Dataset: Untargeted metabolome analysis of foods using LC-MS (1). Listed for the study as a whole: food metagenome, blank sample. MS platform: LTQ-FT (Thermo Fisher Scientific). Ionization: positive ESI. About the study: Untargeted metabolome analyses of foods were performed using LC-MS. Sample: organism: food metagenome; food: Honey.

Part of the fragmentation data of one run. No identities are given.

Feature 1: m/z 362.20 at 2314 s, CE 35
strong (>30%): 344.3042
medium (5-30%): 222.1651 252.1372 298.2290 300.1898 306.2117 316.2281 326.2089
weak (<5%): 185.0805 206.2339 219.9688 247.0634 280.1128 288.1899 302.2806 317.2284 318.2831 345.2736

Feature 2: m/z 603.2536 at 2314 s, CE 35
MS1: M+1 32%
strong (>30%): 372.9266 374.1681 586.1949
medium (5-30%): 210.9447 323.3790 442.2027 504.2266 520.1833 550.3756 557.7831 568.2257 574.5182 576.0980 587.4352
weak (<5%): 170.9768 212.0286 255.0932 289.2853

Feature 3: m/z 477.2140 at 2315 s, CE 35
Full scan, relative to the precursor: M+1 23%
strong (>30%): 431.1587
medium (5-30%): 288.9877
weak (<5%): 458.7213 459.4079

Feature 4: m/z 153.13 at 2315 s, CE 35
strong (>30%): 135.1021
medium (5-30%): 70.8787 93.0300 107.0187
weak (<5%): 80.9924 94.9923 109.0593

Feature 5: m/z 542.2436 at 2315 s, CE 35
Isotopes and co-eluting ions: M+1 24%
strong (>30%): 490.0780 507.9886
medium (5-30%): 280.1533 355.2839 381.3245 428.3784 452.3974 453.5013 499.4612 506.7504 524.8175 525.4765
weak (<5%): 362.1169 390.1371 534.2242

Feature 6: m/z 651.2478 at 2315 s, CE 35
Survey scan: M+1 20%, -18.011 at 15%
strong (>30%): 489.1098 615.1584 632.9092 633.5169
medium (5-30%): 273.9119 309.0099 399.1677 405.1656 409.2652 435.0394 453.1686 462.9369 471.2639 507.1006 536.3267 560.7128 624.0692 626.5626

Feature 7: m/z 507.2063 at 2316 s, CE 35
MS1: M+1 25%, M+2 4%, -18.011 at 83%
strong (>30%): 471.2159 489.2879
medium (5-30%): 308.9140 327.1591 453.2602
weak (<5%): 266.1090 290.9547 319.2239 344.3724 345.1931 362.9977 369.3877 422.3586 431.0760 447.4685 498.0523

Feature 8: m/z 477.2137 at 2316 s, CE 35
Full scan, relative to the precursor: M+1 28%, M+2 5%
strong (>30%): 431.1814
weak (<5%): 289.1199

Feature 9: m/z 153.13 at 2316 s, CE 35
strong (>30%): 135.0213
medium (5-30%): 92.9871 107.0336
weak (<5%): 80.9785 94.9614 109.0587

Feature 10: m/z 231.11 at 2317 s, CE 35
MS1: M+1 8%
strong (>30%): 158.0949 214.0688
medium (5-30%): 187.1509 188.0354
weak (<5%): 130.0587 144.1072

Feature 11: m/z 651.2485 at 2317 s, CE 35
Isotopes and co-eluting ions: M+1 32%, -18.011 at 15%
strong (>30%): 452.9237 489.1798 597.0506 615.1650 632.8321 633.4708
medium (5-30%): 232.9706 309.3491 379.8898 427.0447 429.3061 435.1428 463.0031 507.3726 531.2620 609.2524 624.5124 639.9167

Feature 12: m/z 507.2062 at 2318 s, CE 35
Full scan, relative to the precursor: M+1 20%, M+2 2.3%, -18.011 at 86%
strong (>30%): 489.2182
medium (5-30%): 309.1599 327.2501 345.1454 453.1220 471.1605 488.5819
weak (<5%): 375.1302 425.4088
